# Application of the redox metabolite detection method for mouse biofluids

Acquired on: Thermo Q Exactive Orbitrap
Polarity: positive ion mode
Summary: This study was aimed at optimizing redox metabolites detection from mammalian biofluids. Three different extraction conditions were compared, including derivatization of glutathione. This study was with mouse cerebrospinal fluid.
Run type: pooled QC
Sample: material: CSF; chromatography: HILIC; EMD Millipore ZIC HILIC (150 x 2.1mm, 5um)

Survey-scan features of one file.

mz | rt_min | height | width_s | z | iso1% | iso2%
140.107 | 7.87 | 1.9e4 | 12 | - | - | -
261.108 | 7.90 | 1.2e5 | 15 | - | - | -
173.092 | 7.90 | 5.4e4 | 24 | - | - | -
191.111 | 7.90 | 4.5e4 | 74 | - | - | -
182.033 | 7.90 | 3.9e4 | 35 | - | - | -
193.122 | 7.90 | 3.2e4 | 50 | - | - | -
109.101 | 7.90 | 3.1e4 | 153 | - | - | -
197.154 | 7.90 | 2.7e4 | 33 | - | - | -
217.107 | 7.90 | 2.5e4 | 12 | - | - | -
170.129 | 7.90 | 2.5e4 | 30 | - | - | -
341.155 | 7.90 | 2.4e4 | 12 | - | - | -
79.021 | 7.90 | 2.3e4 | 14 | - | - | -
164.136 | 7.90 | 2.2e4 | 18 | - | - | -
522.281 | 7.90 | 2.2e4 | 9 | - | - | -
334.053 | 7.90 | 2.2e4 | 11 | - | - | -
167.045 | 7.92 | 7.2e4 | 16 | - | - | -
137.035 | 7.92 | 5.4e4 | 15 | - | - | -
204.070 | 7.92 | 5.1e4 | 15 | - | - | -
224.977 | 7.92 | 4.4e4 | 23 | - | - | -
166.071 | 7.92 | 3.2e4 | 65 | - | - | -
125.096 | 7.92 | 3.1e4 | 56 | - | - | -
296.097 | 7.92 | 2.4e4 | 9 | - | - | -
263.024 | 7.95 | 3.5e4 | 12 | - | - | -
361.005 | 7.95 | 3.0e4 | 9 | - | - | -
128.034 | 7.95 | 2.8e4 | 12 | - | - | -
262.143 | 7.95 | 2.3e4 | 26 | - | - | -
367.022 | 7.97 | 9.4e4 | 13 | - | - | -
217.154 | 7.97 | 3.0e4 | 10 | - | - | -
183.102 | 7.97 | 2.6e4 | 44 | - | - | -
580.322 | 8.00 | 5.6e4 | 80 | - | - | -
175.071 | 8.00 | 4.1e4 | 19 | - | - | -
425.287 | 8.00 | 3.4e4 | 18 | - | - | -
200.103 | 8.00 | 3.2e4 | 19 | - | - | -
88.112 | 8.00 | 3.2e4 | 30 | - | - | -
408.179 | 8.00 | 3.1e4 | 13 | - | - | -
214.099 | 8.00 | 2.6e4 | 15 | - | - | -
144.175 | 8.00 | 2.6e4 | 23 | - | - | -
326.088 | 8.00 | 2.5e4 | 6 | - | - | -
195.038 | 8.00 | 2.5e4 | 15 | - | - | -
224.113 | 8.00 | 2.4e4 | 19 | - | - | -
113.071 | 8.00 | 2.3e4 | 12 | - | - | -
141.006 | 8.00 | 2.2e4 | 12 | - | - | -
84.044 | 8.00 | 2.0e4 | 12 | - | - | -
155.045 | 8.02 | 9.2e4 | 18 | - | - | -
146.118 | 8.02 | 8.1e4 | 15 | - | - | -
218.113 | 8.02 | 5.3e4 | 15 | - | - | -
169.133 | 8.02 | 4.5e4 | 192 | - | - | -
307.095 | 8.02 | 3.9e4 | 9 | - | - | -
135.044 | 8.02 | 2.5e4 | 18 | - | - | -
480.234 | 8.02 | 2.4e4 | 18 | - | - | -
164.128 | 8.02 | 2.1e4 | 9 | - | - | -
711.069 | 8.05 | 1.0e5 | 16 | - | - | -
319.005 | 8.05 | 8.3e4 | 16 | - | - | -
333.010 | 8.05 | 6.2e4 | 18 | - | - | -
717.060 | 8.05 | 5.7e4 | 18 | - | - | -
162.998 | 8.05 | 5.3e4 | 54 | - | - | -
211.019 | 8.05 | 4.9e4 | 18 | - | - | -
177.043 | 8.05 | 4.4e4 | 10 | - | - | -
311.028 | 8.05 | 4.1e4 | 18 | - | - | -
156.984 | 8.05 | 3.9e4 | 19 | - | - | -
332.999 | 8.05 | 3.0e4 | 30 | - | - | -
352.055 | 8.05 | 2.8e4 | 10 | - | - | -
302.053 | 8.05 | 2.7e4 | 6 | - | - | -
185.117 | 8.05 | 2.7e4 | 38 | - | - | -
149.027 | 8.07 | 9.2e4 | 12 | - | - | -
303.049 | 8.07 | 9.2e4 | 13 | - | - | -
284.982 | 8.07 | 8.4e4 | 24 | - | - | -
295.050 | 8.07 | 7.8e4 | 18 | - | - | -
340.047 | 8.07 | 7.7e4 | 16 | - | - | -
188.035 | 8.07 | 7.7e4 | 15 | - | - | -
339.027 | 8.07 | 7.1e4 | 16 | - | - | -
709.072 | 8.07 | 5.4e4 | 16 | - | - | -
232.081 | 8.07 | 4.3e4 | 28 | - | - | -
336.053 | 8.07 | 4.2e4 | 18 | - | - | -
444.056 | 8.07 | 3.9e4 | 18 | - | - | -
210.023 | 8.07 | 3.4e4 | 15 | - | - | -
285.047 | 8.07 | 3.2e4 | 16 | - | - | -
115.957 | 8.07 | 2.6e4 | 18 | - | - | -
326.125 | 8.10 | 1.1e5 | 13 | - | - | -
713.066 | 8.10 | 1.1e5 | 18 | - | - | -
255.118 | 8.10 | 1.1e5 | 16 | - | - | -
317.032 | 8.10 | 9.1e4 | 16 | - | - | -
174.063 | 8.10 | 8.9e4 | 15 | - | - | -
338.050 | 8.10 | 8.1e4 | 16 | - | - | -
325.031 | 8.10 | 7.2e4 | 13 | - | - | -
197.090 | 8.10 | 5.8e4 | 13 | - | - | -
140.118 | 8.10 | 4.5e4 | 167 | - | - | -
594.030 | 8.10 | 4.4e4 | 15 | - | - | -
179.041 | 8.10 | 3.8e4 | 16 | - | - | -
179.064 | 8.10 | 3.7e4 | 50 | - | - | -
258.044 | 8.10 | 3.7e4 | 18 | - | - | -
291.252 | 8.10 | 3.6e4 | 144 | - | - | -
355.284 | 8.10 | 3.5e4 | 50 | - | - | -
217.082 | 8.10 | 3.1e4 | 16 | - | - | -
112.076 | 8.10 | 3.1e4 | 24 | - | - | -
336.104 | 8.10 | 2.2e4 | 7 | - | - | -
165.051 | 8.10 | 2.1e4 | 12 | - | - | -
298.093 | 8.12 | 1.2e5 | 15 | - | - | -
715.063 | 8.12 | 9.6e4 | 16 | - | - | -
171.064 | 8.12 | 8.7e4 | 15 | - | - | -
279.118 | 8.12 | 8.4e4 | 15 | - | - | -
446.053 | 8.12 | 4.4e4 | 15 | - | - | -
80.948 | 8.12 | 3.9e4 | 44 | - | - | -
297.097 | 8.12 | 3.6e4 | 9 | - | - | -
535.265 | 8.12 | 3.5e4 | 182 | - | - | -
181.122 | 8.12 | 3.2e4 | 10 | - | - | -
224.083 | 8.12 | 3.1e4 | 42 | - | - | -
621.439 | 8.12 | 2.9e4 | 42 | - | - | -
342.044 | 8.12 | 2.8e4 | 12 | - | - | -
270.217 | 8.12 | 2.8e4 | 10 | - | - | -
719.056 | 8.12 | 2.8e4 | 15 | - | - | -
759.220 | 8.12 | 2.2e4 | 16 | - | - | -
216.018 | 8.15 | 3.7e4 | 22 | - | - | -
198.011 | 8.15 | 3.3e4 | 22 | - | - | -
263.000 | 8.17 | 7.9e4 | 21 | - | - | -
188.129 | 8.17 | 2.6e4 | 26 | - | - | -
203.015 | 8.17 | 2.4e4 | 13 | - | - | -
259.092 | 8.20 | 5.8e4 | 15 | - | - | -
394.033 | 8.20 | 4.5e4 | 19 | - | - | -
247.057 | 8.20 | 3.9e4 | 12 | - | - | -
168.123 | 8.20 | 3.6e4 | 72 | - | - | -
125.096 | 8.20 | 3.0e4 | 26 | - | - | -
220.177 | 8.20 | 2.8e4 | 59 | - | - | -
592.936 | 8.20 | 2.5e4 | 13 | - | - | -
257.044 | 8.20 | 2.5e4 | 12 | - | - | -
684.612 | 8.20 | 2.3e4 | 13 | - | - | -
570.954 | 8.22 | 8.3e4 | 16 | - | - | -
203.139 | 8.22 | 7.7e4 | 18 | - | - | -
189.985 | 8.22 | 4.8e4 | 20 | - | - | -
257.076 | 8.22 | 3.9e4 | 27 | - | - | -
372.038 | 8.22 | 2.7e4 | 8 | - | - | -
287.221 | 8.22 | 2.6e4 | 24 | - | - | -
288.253 | 8.22 | 2.5e4 | 15 | - | - | -
177.088 | 8.22 | 2.2e4 | 11 | - | - | -
193.159 | 8.22 | 2.0e4 | 6 | - | - | -
183.162 | 8.25 | 9.8e4 | 14 | - | - | -
293.097 | 8.25 | 4.4e4 | 35 | - | - | -
448.349 | 8.25 | 3.5e4 | 30 | - | - | -
124.039 | 8.25 | 3.5e4 | 105 | - | - | -
159.157 | 8.25 | 3.4e4 | 256 | - | - | -
214.253 | 8.25 | 2.9e4 | 21 | - | - | -
278.269 | 8.25 | 2.5e4 | 12 | - | - | -
147.029 | 8.25 | 2.4e4 | 21 | - | - | -
354.284 | 8.25 | 2.3e4 | 24 | - | - | -
250.051 | 8.27 | 1.0e5 | 53 | - | - | -
362.211 | 8.27 | 3.8e4 | 137 | - | - | -
168.077 | 8.27 | 3.7e4 | 18 | - | - | -
237.017 | 8.27 | 3.4e4 | 14 | - | - | -
185.159 | 8.27 | 3.2e4 | 18 | - | - | -
332.005 | 8.27 | 3.0e4 | 17 | - | - | -
190.993 | 8.27 | 2.1e4 | 15 | - | - | -
440.943 | 8.30 | 7.3e4 | 9 | - | - | -
250.092 | 8.30 | 6.9e4 | 33 | - | - | -
300.165 | 8.30 | 4.9e4 | 18 | - | - | -
322.076 | 8.30 | 3.3e4 | 12 | - | - | -
309.227 | 8.30 | 3.3e4 | 20 | - | - | -
111.117 | 8.30 | 3.1e4 | 12 | - | - | -
128.034 | 8.30 | 2.6e4 | 21 | - | - | -
388.393 | 8.30 | 2.2e4 | 17 | - | - | -
476.394 | 8.32 | 8.8e4 | 50 | - | - | -
154.134 | 8.32 | 5.5e4 | 75 | - | - | -
464.144 | 8.32 | 2.9e4 | 18 | - | - | -
220.133 | 8.32 | 2.6e4 | 17 | - | - | -
273.253 | 8.32 | 2.5e4 | 18 | - | - | -
208.133 | 8.32 | 2.1e4 | 32 | - | - | -
262.128 | 8.35 | 5.6e4 | 14 | - | - | -
251.988 | 8.35 | 4.8e4 | 24 | - | - | -
293.063 | 8.35 | 3.1e4 | 11 | - | - | -
182.165 | 8.35 | 3.1e4 | 20 | - | - | -
280.162 | 8.35 | 2.6e4 | 21 | - | - | -
168.138 | 8.35 | 2.5e4 | 29 | - | - | -
142.086 | 8.35 | 2.4e4 | 17 | - | - | -
157.122 | 8.35 | 2.3e4 | 14 | - | - | -
270.315 | 8.35 | 2.1e4 | 15 | - | - | -
450.023 | 8.37 | 5.1e4 | 23 | - | - | -
319.077 | 8.37 | 4.2e4 | 24 | - | - | -
143.040 | 8.37 | 3.0e4 | 23 | - | - | -
312.228 | 8.37 | 1.8e4 | 12 | - | - | -
139.018 | 8.40 | 6.5e4 | 45 | - | - | -
449.039 | 8.40 | 3.3e4 | 17 | - | - | -
445.119 | 8.42 | 2.5e4 | 27 | - | - | -
600.467 | 8.45 | 2.9e4 | 9 | - | - | -
449.293 | 8.45 | 2.8e4 | 14 | - | - | -
144.175 | 8.45 | 2.2e4 | 24 | - | - | -
405.299 | 8.45 | 1.9e4 | 8 | - | - | -
203.183 | 8.47 | 6.1e4 | 48 | - | - | -
314.084 | 8.47 | 4.5e4 | 12 | - | - | -
406.131 | 8.47 | 3.6e4 | 18 | - | - | -
100.024 | 8.47 | 3.4e4 | 27 | - | - | -
174.087 | 8.47 | 3.2e4 | 18 | - | - | -
322.258 | 8.47 | 2.6e4 | 15 | - | - | -
275.258 | 8.47 | 2.4e4 | 29 | - | - | -
180.159 | 8.47 | 2.3e4 | 17 | - | - | -
539.164 | 8.47 | 1.9e4 | 12 | - | - | -
233.063 | 8.50 | 4.9e4 | 21 | - | - | -
229.043 | 8.50 | 4.4e4 | 39 | - | - | -
477.397 | 8.50 | 3.5e4 | 38 | - | - | -
197.154 | 8.50 | 2.9e4 | 14 | - | - | -
243.965 | 8.50 | 2.4e4 | 8 | - | - | -
255.008 | 8.52 | 8.9e4 | 123 | - | - | -
128.953 | 8.52 | 6.8e4 | 23 | - | - | -
204.069 | 8.52 | 5.4e4 | 15 | - | - | -
279.047 | 8.52 | 3.8e4 | 23 | - | - | -
451.007 | 8.52 | 3.7e4 | 26 | - | - | -
247.030 | 8.55 | 3.6e4 | 14 | - | - | -
172.141 | 8.55 | 2.0e4 | 21 | - | - | -
418.961 | 8.57 | 1.1e5 | 6 | - | - | -
248.112 | 8.57 | 8.7e4 | 14 | - | - | -
488.300 | 8.57 | 6.7e4 | 50 | - | - | -
148.097 | 8.57 | 3.1e4 | 20 | - | - | -
244.042 | 8.57 | 3.1e4 | 14 | - | - | -
321.092 | 8.57 | 3.0e4 | 12 | - | - | -
293.105 | 8.57 | 2.7e4 | 12 | - | - | -
147.102 | 8.57 | 2.6e4 | 11 | - | - | -
278.269 | 8.57 | 2.5e4 | 6 | - | - | -
127.112 | 8.57 | 2.5e4 | 30 | - | - | -
305.303 | 8.57 | 2.2e4 | 11 | - | - | -
248.016 | 8.60 | 8.6e4 | 42 | - | - | -
191.102 | 8.60 | 7.3e4 | 15 | - | - | -
87.092 | 8.60 | 5.3e4 | 32 | - | - | -
241.129 | 8.60 | 4.1e4 | 17 | - | - | -
231.097 | 8.60 | 4.0e4 | 35 | - | - | -
74.094 | 8.60 | 3.8e4 | 17 | - | - | -
233.174 | 8.60 | 3.7e4 | 280 | - | - | -
241.022 | 8.60 | 3.6e4 | 9 | - | - | -
277.179 | 8.60 | 3.2e4 | 26 | - | - | -
142.134 | 8.60 | 3.1e4 | 62 | - | - | -
143.081 | 8.60 | 2.8e4 | 26 | - | - | -
217.107 | 8.60 | 2.1e4 | 24 | - | - | -
521.381 | 8.62 | 1.1e5 | 33 | - | - | -
185.056 | 8.62 | 1.1e5 | 17 | - | - | -
261.120 | 8.62 | 1.0e5 | 28 | - | - | -
230.006 | 8.62 | 9.0e4 | 29 | - | - | -
219.026 | 8.62 | 6.2e4 | 17 | - | - | -
255.058 | 8.62 | 6.1e4 | 14 | - | - | -
231.058 | 8.62 | 4.9e4 | 38 | - | - | -
160.181 | 8.62 | 4.4e4 | 113 | - | - | -
457.157 | 8.62 | 4.4e4 | 21 | - | - | -
226.159 | 8.62 | 3.7e4 | 42 | - | - | -
234.047 | 8.62 | 3.7e4 | 12 | - | - | -
193.122 | 8.62 | 2.7e4 | 30 | - | - | -
203.143 | 8.62 | 2.5e4 | 29 | - | - | -
167.045 | 8.62 | 2.5e4 | 11 | - | - | -
354.076 | 8.65 | 8.1e4 | 12 | - | - | -
98.984 | 8.65 | 5.6e4 | 384 | - | - | -
139.075 | 8.65 | 3.2e4 | 53 | - | - | -
189.123 | 8.65 | 2.7e4 | 12 | - | - | -
233.076 | 8.67 | 8.5e4 | 14 | - | - | -
493.349 | 8.67 | 8.0e4 | 21 | 1 | 40 | -
202.068 | 8.67 | 6.4e4 | 15 | - | - | -
440.911 | 8.67 | 3.6e4 | 9 | - | - | -
193.095 | 8.67 | 3.2e4 | 11 | - | - | -
164.029 | 8.67 | 3.2e4 | 11 | - | - | -
190.050 | 8.67 | 3.0e4 | 24 | - | - | -
268.190 | 8.67 | 2.8e4 | 30 | - | - | -
247.226 | 8.67 | 2.3e4 | 23 | - | - | -
302.070 | 8.70 | 1.2e5 | 21 | - | - | -
211.019 | 8.70 | 1.2e5 | 15 | - | - | -
236.998 | 8.70 | 1.1e5 | 158 | - | - | -
145.170 | 8.70 | 9.3e4 | 68 | - | - | -
351.158 | 8.70 | 8.6e4 | 14 | - | - | -
213.048 | 8.70 | 8.4e4 | 28 | - | - | -
652.249 | 8.70 | 7.9e4 | 12 | - | - | -
117.139 | 8.70 | 7.0e4 | 32 | - | - | -
141.051 | 8.70 | 6.7e4 | 45 | - | - | -
385.003 | 8.70 | 6.6e4 | 18 | - | - | -
383.115 | 8.70 | 6.1e4 | 15 | - | - | -
311.116 | 8.70 | 6.1e4 | 17 | - | - | -
186.160 | 8.70 | 5.7e4 | 105 | - | - | -
557.246 | 8.70 | 5.3e4 | 42 | - | - | -
117.102 | 8.70 | 4.8e4 | 73 | - | - | -
222.113 | 8.70 | 4.4e4 | 21 | - | - | -
522.384 | 8.70 | 4.4e4 | 27 | - | - | -
407.075 | 8.70 | 4.3e4 | 9 | - | - | -
205.057 | 8.70 | 3.9e4 | 12 | - | - | -
549.412 | 8.70 | 3.8e4 | 26 | - | - | -
131.118 | 8.70 | 3.5e4 | 102 | - | - | -
140.002 | 8.70 | 3.4e4 | 18 | - | - | -
154.086 | 8.70 | 3.2e4 | 47 | - | - | -
111.055 | 8.70 | 3.1e4 | 35 | - | - | -
181.028 | 8.70 | 3.0e4 | 20 | - | - | -
142.035 | 8.70 | 3.0e4 | 17 | - | - | -
345.055 | 8.72 | 1.1e5 | 18 | - | - | -
165.051 | 8.72 | 8.6e4 | 20 | - | - | -
78.067 | 8.72 | 7.2e4 | 18 | - | - | -
386.146 | 8.72 | 6.5e4 | 20 | - | - | -
101.107 | 8.72 | 6.5e4 | 31 | - | - | -
110.290 | 8.72 | 5.3e4 | 14 | - | - | -
176.081 | 8.72 | 5.1e4 | 11 | - | - | -
82.014 | 8.72 | 4.8e4 | 42 | - | - | -
322.999 | 8.72 | 4.2e4 | 17 | - | - | -
441.409 | 8.72 | 4.1e4 | 11 | - | - | -
176.092 | 8.72 | 3.9e4 | 15 | - | - | -
252.159 | 8.72 | 3.9e4 | 231 | - | - | -
75.093 | 8.72 | 3.8e4 | 33 | - | - | -
107.070 | 8.72 | 3.6e4 | 27 | - | - | -
309.226 | 8.72 | 3.4e4 | 17 | - | - | -
193.008 | 8.72 | 3.1e4 | 24 | - | - | -
84.044 | 8.72 | 3.0e4 | 20 | - | - | -
164.128 | 8.72 | 2.8e4 | 11 | - | - | -
367.037 | 8.75 | 4.4e4 | 18 | - | - | -
495.075 | 8.75 | 4.1e4 | 14 | - | - | -
332.005 | 8.75 | 3.2e4 | 11 | - | - | -
125.038 | 8.75 | 3.2e4 | 36 | - | - | -
572.232 | 8.77 | 1.2e5 | 6 | - | - | -
306.029 | 8.77 | 9.4e4 | 20 | - | - | -
253.179 | 8.77 | 3.3e4 | 147 | - | - | -
301.074 | 8.77 | 3.2e4 | 11 | - | - | -
332.999 | 8.77 | 3.1e4 | 36 | - | - | -
157.074 | 8.80 | 1.1e5 | 13 | - | - | -
132.065 | 8.80 | 9.9e4 | 9 | - | - | -
74.098 | 8.80 | 6.9e4 | 12 | - | - | -
327.077 | 8.80 | 5.8e4 | 331 | - | - | -
355.068 | 8.80 | 5.6e4 | 12 | - | - | -
150.027 | 8.80 | 4.7e4 | 264 | - | - | -
362.211 | 8.80 | 3.8e4 | 13 | - | - | -
419.016 | 8.82 | 8.2e4 | 7 | - | - | -
390.105 | 8.82 | 6.3e4 | 18 | - | - | -
189.037 | 8.82 | 4.8e4 | 12 | - | - | -
435.012 | 8.82 | 4.2e4 | 6 | - | - | -
278.269 | 8.82 | 2.4e4 | 8 | - | - | -
379.071 | 8.85 | 1.2e5 | 12 | - | - | -
395.049 | 8.85 | 8.9e4 | 13 | - | - | -
236.977 | 8.85 | 5.7e4 | 7 | - | - | -
109.101 | 8.85 | 3.5e4 | 26 | - | - | -
685.200 | 8.85 | 2.9e4 | 21 | - | - | -
226.097 | 8.85 | 2.7e4 | 36 | - | - | -
571.082 | 8.87 | 9.0e4 | 15 | - | - | -
107.065 | 8.87 | 7.5e4 | 22 | - | - | -
418.009 | 8.87 | 5.6e4 | 7 | - | - | -
380.972 | 8.87 | 5.6e4 | 10 | - | - | -
555.103 | 8.87 | 5.2e4 | 15 | - | - | -
397.021 | 8.90 | 9.4e4 | 9 | - | - | -
405.020 | 8.90 | 8.2e4 | 9 | - | - | -
86.060 | 8.90 | 7.4e4 | 63 | - | - | -
117.076 | 8.90 | 6.5e4 | 13 | - | - | -
335.094 | 8.90 | 5.9e4 | 24 | - | - | -
167.092 | 8.90 | 5.3e4 | 18 | - | - | -
412.999 | 8.90 | 4.9e4 | 7 | - | - | -
246.001 | 8.90 | 4.8e4 | 10 | - | - | -
251.046 | 8.90 | 4.8e4 | 207 | - | - | -
410.146 | 8.90 | 4.4e4 | 9 | - | - | -
177.055 | 8.90 | 4.0e4 | 83 | - | - | -
153.091 | 8.90 | 3.8e4 | 250 | - | - | -
280.104 | 8.90 | 3.7e4 | 237 | - | - | -
360.977 | 8.90 | 3.4e4 | 38 | - | - | -
223.092 | 8.90 | 3.3e4 | 16 | - | - | -
193.122 | 8.90 | 3.1e4 | 12 | - | - | -
365.088 | 8.90 | 3.1e4 | 9 | - | - | -
445.119 | 8.90 | 2.9e4 | 15 | - | - | -
263.002 | 8.92 | 1.1e5 | 15 | - | - | -
430.108 | 8.92 | 9.7e4 | 19 | - | - | -
301.998 | 8.92 | 8.8e4 | 6 | - | - | -
205.057 | 8.92 | 7.8e4 | 10 | - | - | -
265.085 | 8.92 | 7.3e4 | 6 | - | - | -
465.047 | 8.92 | 6.4e4 | 12 | - | - | -
259.128 | 8.92 | 5.1e4 | 7 | - | - | -
281.013 | 8.92 | 4.7e4 | 7 | - | - | -
123.117 | 8.92 | 4.3e4 | 37 | - | - | -
233.174 | 8.92 | 3.7e4 | 7 | - | - | -
396.027 | 8.95 | 9.0e4 | 28 | - | - | -
415.060 | 8.97 | 8.0e4 | 12 | - | - | -
381.118 | 8.97 | 7.8e4 | 15 | - | - | -
278.086 | 8.97 | 5.1e4 | 22 | - | - | -
170.092 | 8.97 | 3.9e4 | 12 | - | - | -
318.079 | 8.97 | 3.4e4 | 15 | - | - | -
173.056 | 9.00 | 1.1e5 | 28 | - | - | -
156.029 | 9.00 | 7.5e4 | 37 | - | - | -
389.011 | 9.00 | 6.3e4 | 19 | - | - | -
230.095 | 9.00 | 6.2e4 | 12 | - | - | -
479.031 | 9.00 | 5.0e4 | 13 | - | - | -
145.049 | 9.00 | 4.9e4 | 19 | - | - | -
291.068 | 9.00 | 4.5e4 | 10 | - | - | -
115.050 | 9.00 | 4.2e4 | 9 | - | - | -
257.076 | 9.00 | 4.1e4 | 15 | - | - | -
237.018 | 9.00 | 3.5e4 | 10 | - | - | -
274.103 | 9.00 | 3.3e4 | 9 | - | - | -
198.097 | 9.02 | 1.1e5 | 33 | - | - | -
146.045 | 9.02 | 1.1e5 | 25 | - | - | -
222.097 | 9.02 | 7.5e4 | 21 | - | - | -
266.087 | 9.02 | 7.3e4 | 12 | - | - | -
747.119 | 9.02 | 5.3e4 | 10 | - | - | -
324.091 | 9.02 | 4.7e4 | 10 | - | - | -
417.009 | 9.02 | 4.4e4 | 15 | - | - | -
247.129 | 9.02 | 4.2e4 | 15 | - | - | -
189.050 | 9.02 | 4.0e4 | 7 | - | - | -
122.096 | 9.02 | 3.9e4 | 69 | - | - | -
284.079 | 9.02 | 3.7e4 | 9 | - | - | -
742.093 | 9.05 | 1.1e5 | 15 | - | - | -
377.028 | 9.05 | 1.1e5 | 22 | - | - | -
394.078 | 9.05 | 9.4e4 | 22 | - | - | -
292.972 | 9.05 | 7.0e4 | 18 | - | - | -
322.076 | 9.05 | 7.0e4 | 15 | - | - | -
417.041 | 9.05 | 6.5e4 | 40 | - | - | -
751.063 | 9.05 | 6.2e4 | 16 | - | - | -
314.011 | 9.05 | 6.0e4 | 27 | - | - | -
201.050 | 9.05 | 5.2e4 | 13 | - | - | -
354.975 | 9.05 | 4.7e4 | 22 | - | - | -
119.045 | 9.05 | 3.8e4 | 10 | - | - | -
566.060 | 9.05 | 3.7e4 | 7 | - | - | -
